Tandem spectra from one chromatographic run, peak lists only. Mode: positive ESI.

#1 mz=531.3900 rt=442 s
strong (>30%): 531.3956
medium (5-30%): 111.0404 115.1204 128.9500 147.0762 194.9440 213.0957 226.9481 236.1476 261.1454 262.9286 275.1580 297.1858 325.2201 326.8732 351.8846 362.9234 373.2940 380.8648 383.2221 393.8728 397.1619 413.2783 425.1111 431.2348 443.3788 471.2913 475.3310 476.4033 494.3179 511.2662 512.4639 515.2881 526.4251 529.3954 529.4294

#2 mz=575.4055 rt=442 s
strong (>30%): 168.0775
medium (5-30%): 143.1041 150.0672 169.0850 208.9931 220.9351 234.9323 237.9128 241.0017 261.1776 276.9270 279.2003 285.1342 288.9280 289.1472 296.2225 304.9155 305.1049 306.8874 340.8803 344.9158 398.2017 420.8502 427.3484 429.1873 473.2159 491.3180 495.2962 497.3580 502.8857 504.4177 513.4781 532.8419 535.2697 549.3174 573.4115

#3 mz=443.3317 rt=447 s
strong (>30%): 443.3322
medium (5-30%): 95.0834 135.0775 154.0029 168.9346 177.1546 178.9311 191.0206 206.2027 220.9331 252.9702 276.8470 278.8474 281.1887 293.1710 297.2505 311.0322 315.0534 318.2443 336.3022 338.2210 371.2812 375.1876 383.2994 387.2174 406.2998 410.2810 411.9597 438.1677 441.2099
weak (<5%): 196.0602

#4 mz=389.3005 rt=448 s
strong (>30%): 371.2923 389.3047
medium (5-30%): 129.0539 372.2903
weak (<5%): 97.0594 104.9992 143.0866 146.1026 167.8011 186.9851 199.0331 211.1014 232.1643 239.1759 253.0971 329.2051 331.1398 332.2381 341.1911 342.1775 343.1842 351.3022 370.0401 371.3467 371.8877 371.9759 372.3791 373.3023 374.2402 374.8218 384.8560 385.0473 385.3715

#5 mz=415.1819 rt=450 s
strong (>30%): 347.1926
medium (5-30%): 112.9971 116.0319 137.1325 150.1305 162.9184 181.0621 199.1512 203.8094 211.0900 213.1073 223.0582 229.1450 275.1480 279.2036 285.1846 288.0992 297.0828 318.2412 341.1817 346.1884 348.2042 349.1814 349.2203 349.3803 351.4255 358.1469 363.2988 364.1794 371.3009 413.2256 413.2884

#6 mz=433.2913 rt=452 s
strong (>30%): 303.2291 304.2347
medium (5-30%): 109.1019 123.0411 125.0222 259.2025 260.2063 305.2340 345.2379 433.2931
weak (<5%): 99.0954 103.9517 107.0876 111.1180 123.1117 124.0107 124.0449 124.8520 127.1036 137.1328 140.9577 148.0832 154.0600 163.1406 191.1822 193.1908 245.1892 246.1940 285.2165 303.1781 307.1769 319.2434 335.1950 336.2189 339.2750 404.0092

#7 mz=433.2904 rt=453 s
strong (>30%): 303.2281 304.2322
medium (5-30%): 96.0229 123.0417 123.1165 125.0208 132.9579 149.1369 193.1470 193.1941 219.2074 245.1822 260.2130 301.2196 305.2377 340.2882 351.1524 393.2835 433.2943
weak (<5%): 152.0775 161.0917 164.1549 192.1802 197.0747 203.0993 217.1555 232.1821 233.9322 243.0291 269.2144 285.2276 303.1536 346.2468 347.2585 368.2232 415.2540

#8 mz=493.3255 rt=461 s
strong (>30%): 493.3281
medium (5-30%): 108.0551 144.9233 176.1143 177.1170 180.0692 187.0742 188.1455 205.0834 211.1556 220.9265 222.9383 224.9069 227.1793 262.9226 288.9109 289.9249 299.1570 340.2090 341.2021 363.2593 415.2978 423.2193 424.2192 427.3238 428.2417 449.3517 490.3927 491.4084
weak (<5%): 187.0987 258.1170 263.1194 264.8656 437.3170 453.3260 475.3158

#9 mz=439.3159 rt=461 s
strong (>30%): 107.0541 107.0855 119.0064 135.1165 139.1106 144.0860 165.1275 166.9405 173.0842 174.0842 175.9984 180.1252 188.1455 203.1868 204.9323 220.9337 225.1666 231.1759 245.2551 283.1904 293.2315 296.9237 304.8950 315.1232 359.2798 360.8849 363.1493 374.2118 377.0971 379.6599 391.3550 410.3000 422.2948 437.2312 437.2897
medium (5-30%): 237.1449

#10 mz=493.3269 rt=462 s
strong (>30%): 187.0702 423.2242 493.3259
medium (5-30%): 95.0874 105.0686 149.1324 176.1154 191.0842 193.0784 197.0755 207.0985 216.9273 220.9314 239.1853 257.1248 267.0901 267.1780 268.8918 279.2102 287.2081 299.1962 340.2058 380.2319 394.2046 398.3120 405.2140 424.2191 433.2291 451.3091 456.3076 467.0193 485.8586 490.4801 491.2980 491.3655 491.4024

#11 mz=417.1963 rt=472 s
strong (>30%): 349.2087 350.2139
medium (5-30%): 135.1098 150.1272 151.0729 168.1465 175.1496 178.0111 213.0603 219.0896 225.0656 229.2047 245.1870 259.1001 289.1399 328.2122 343.1947 344.1539 345.2292 345.9691 347.1955 347.2511 351.2345 359.2919 361.2941 414.3177 415.2946
weak (<5%): 349.3720 350.0978 359.6919 381.2990 382.3256

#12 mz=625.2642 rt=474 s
strong (>30%): 538.2585 565.2432 625.2701
medium (5-30%): 102.0648 151.1487 158.9567 162.0554 171.1168 216.9166 253.0712 267.1056 321.2332 344.1980 349.2107 350.2114 402.3414 422.7741 431.2954 451.2359 467.2416 495.2637 504.2463 522.2390 539.2546 563.2659 563.3699 565.3579 566.2435 581.2781 582.2682 607.2605 608.2489 622.3743 622.4113 623.2435 623.4111

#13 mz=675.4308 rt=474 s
strong (>30%): 349.2122
medium (5-30%): 117.0843 151.1535 158.9617 178.1623 201.9379 226.9533 245.1900 255.1683 336.9168 343.2055 345.9652 348.1861 350.2014 351.2417 362.9299 371.1524 372.1901 373.1275 373.2044 373.2928 397.3114 404.9004 458.9288 502.2506 506.2818 511.2241 548.2806 559.4136 561.3735 607.2644 611.4205 654.4691 672.4619 673.3085 673.4686

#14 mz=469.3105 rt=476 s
strong (>30%): 469.3120
medium (5-30%): 61.9314 129.9865 142.9415 163.1437 179.0689 194.9290 200.9488 207.0516 212.0992 249.1788 261.1247 265.9548 294.9309 297.2322 315.1476 321.1325 332.0117 343.1863 429.1596 435.2340 437.2375 438.3744 463.4496 464.8774 467.3256 467.3325
weak (<5%): 119.1018 386.0537

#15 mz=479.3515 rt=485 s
strong (>30%): 114.0919 364.1819 365.1916 366.1846 479.3516
medium (5-30%): 107.0871 126.0954 144.0908 149.1339 153.0556 158.9666 180.0853 183.1212 191.1109 217.1141 223.0960 225.1786 228.0668 233.1228 258.1587 268.0820 270.1094 274.9291 296.2452 326.8826 327.2256 328.2153 352.2006 362.1665 367.1823 376.2552 411.2117 434.2014 439.3214 451.3199 477.3879

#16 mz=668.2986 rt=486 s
strong (>30%): 668.3035
medium (5-30%): 147.0803 158.9639 181.0318 200.9484 207.1319 226.9489 227.9494 230.2448 243.9458 251.1305 256.9608 258.9169 262.9197 288.9226 294.9550 313.2033 323.0257 325.2184 327.9194 328.9257 330.8994 336.9290 340.2904 352.8916 369.1852 384.2104 424.2026 430.9186 469.2992 501.8706 566.8982 567.8511 572.9417 613.2859 630.2524

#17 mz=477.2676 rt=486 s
strong (>30%): 364.1846 366.1888
medium (5-30%): 104.9742 107.0808 114.0927 123.1125 149.1365 159.0793 161.1443 169.1204 188.9160 202.0422 226.9439 245.1116 250.1254 251.0390 252.1186 258.0913 259.1091 270.1097 276.1412 283.2774 284.1221 297.1396 308.1212 363.1681 364.1207 365.1819 365.2533 366.9211 367.1688 375.2789 415.2895 419.3143 437.1545 475.3301

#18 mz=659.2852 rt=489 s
strong (>30%): 659.2855
weak (<5%): 220.9451 235.0889 249.1593 275.3307 288.9115 294.9403 310.1953 329.1701 330.9201 334.2810 347.2491 351.2243 352.1431 357.1954 391.1607 412.9634 445.4645 455.1823 456.1508 471.3435 522.1690 527.1653 529.1457 574.5176 575.2525 585.2527 601.2293 605.4039 617.2430 621.8201 629.2337 630.2354 648.6796 657.3302 657.4476

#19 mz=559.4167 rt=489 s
strong (>30%): 559.4130
medium (5-30%): 200.9483 220.9328 226.9582 230.0810 288.9195 291.1451 306.3029 313.2030 347.2565 351.2230 352.2141 361.1823 371.1906 378.2406 437.2280 439.3404 443.1740 480.2645 489.1943 489.2736 495.3054 497.1541 499.3842 504.8472 505.1692 515.3652 556.3412 557.2757 557.4280

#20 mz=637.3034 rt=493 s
strong (>30%): 226.9530 581.2418
medium (5-30%): 147.1146 158.9617 223.0910 249.1579 268.9699 294.9527 330.1879 337.0344 349.2051 362.8548 371.1318 393.0902 414.9099 423.0901 430.1976 448.3076 469.1054 481.2716 485.3012 501.1149 521.4091 525.1749 526.1827 552.2079 579.2972 582.2562 597.1949 607.2705 608.2321 618.4445 634.3182 635.2679 635.3865 637.3077

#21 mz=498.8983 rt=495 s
strong (>30%): 158.9637 226.9486
medium (5-30%): 173.9794 198.0960 218.9187 236.1472 255.1143 276.9262 292.9117 294.9414 297.0065 321.2190 349.2008 361.3053 362.9284 370.2384 393.2873 431.1715 438.2589 443.3482 461.2896 461.4051 463.2666 465.0031 487.3851 496.2298 496.3451 497.3033 497.3388

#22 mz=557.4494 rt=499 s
strong (>30%): 301.2085
medium (5-30%): 90.9814 158.9616 189.0585 194.0910 200.9491 219.9178 226.9441 233.0803 276.9723 302.2158 334.9013 336.9184 351.2227 401.0846 421.1425 423.2157 459.2610 489.3813 489.4165 498.3729 517.1626 552.9033 554.8564 555.1597 555.3441 555.3863
weak (<5%): 461.3362 518.1905

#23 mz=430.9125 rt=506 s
strong (>30%): 158.9630
medium (5-30%): 90.9741 159.9749 226.9466 247.1484 256.9363 264.7953 267.3242 342.2079 344.3281 402.2585 428.3010 429.2694 429.3437

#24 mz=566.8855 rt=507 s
strong (>30%): 226.9505
medium (5-30%): 90.9813 133.0998 135.0770 158.9626 163.1437 169.0168 207.1261 210.0896 265.9613 267.2676 281.1108 294.9275 318.9358 362.9214 457.1771 530.2969 531.3240

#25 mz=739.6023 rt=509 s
strong (>30%): 381.2971
medium (5-30%): 158.9645 200.9488 216.9300 226.9464 258.1882 292.2246 299.1304 327.2327 331.8499 377.2452 382.3038 383.3252 393.2721 400.9143 415.3032 440.8925 470.9062 590.2990 684.7969 693.8416
weak (<5%): 243.9398 334.7347 377.4501 378.9131 384.7270 407.2673 437.2102 462.8562 490.8542 567.8390 666.9882 682.3825 693.4222 702.8929 736.4945

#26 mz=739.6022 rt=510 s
strong (>30%): 381.2971 382.3012
medium (5-30%): 109.1028 158.9672 226.9476 246.9514 262.9164 265.9561 294.9256 315.2199 330.9046 347.3001 362.9271 365.1637 378.2590 378.9174 381.1443 381.2026 381.3503 381.3853 383.2259 385.2389 386.2473 395.8975 396.9198 397.1935 398.8969 468.1984 479.3224 532.8646 547.3273 576.8716 635.8788 663.4163 695.3318 737.5079

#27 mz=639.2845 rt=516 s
strong (>30%): 552.2724 639.2809
medium (5-30%): 226.9599 228.9619 236.1657 242.9507 272.9137 285.0024 288.9166 363.9318 434.9572 457.1785 465.2234 503.2595 508.2888 517.3309 519.3109 527.3237 529.3365 535.2686 536.3146 536.3792 537.2000 551.2769 552.4503 553.2761 557.1474 561.2589 563.2521 579.2631 581.2860 595.2838 621.2647 622.2903 636.3651 637.2745

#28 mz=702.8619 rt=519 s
strong (>30%): 226.9495
medium (5-30%): 135.0774 150.0960 158.9698 160.9805 191.1474 217.0997 227.9593 242.9296 268.9563 294.9336 315.2275 336.1776 337.1051 337.2623 337.8473 362.3235 362.8617 362.9246 363.1840 385.2261 387.2483 423.3349 427.2422 430.9179 438.8756 453.2886 531.1602 542.8790 572.8666 616.8754 658.5027 660.7772 665.2525 700.4876 701.2200

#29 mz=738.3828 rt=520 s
strong (>30%): 738.3914
medium (5-30%): 124.0881 153.0931 158.9621 197.0838 226.9482 262.9268 268.9668 279.1902 327.1897 344.2210 362.9267 372.9324 381.3035 385.2309 394.8962 396.8920 397.9195 430.9039 433.3117 464.2105 481.2369 548.2540 549.2692 558.8597 566.8960 573.8592 619.1181 634.4040 634.8685 635.4119 636.3856 653.3867 667.7547 673.3928 696.3868

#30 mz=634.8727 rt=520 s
strong (>30%): 226.9506
medium (5-30%): 158.9598 227.9534 230.9379 262.9171 277.8914 292.9635 294.9477 332.1583 362.9286 367.0028 377.2571 378.9211 385.2270 387.2452 399.3182 412.8695 425.2257 433.2578 433.3076 434.8832 447.2002 449.2901 461.3249 573.1586 586.9435 613.3527 615.3949 632.1953 632.5706 633.2965 633.3467
weak (<5%): 227.1698 565.3948 596.8549

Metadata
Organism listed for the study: Scleractinia
Mass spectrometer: maXis
Preparation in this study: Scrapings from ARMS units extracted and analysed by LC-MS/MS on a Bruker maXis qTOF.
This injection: method: maXis qTOF LC-MS; setting: coral reef with pH gradient, Papua New Guinea; material: ARMS unit scrapings
Data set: Papua New Guinea pH gradient ARMS
MassIVE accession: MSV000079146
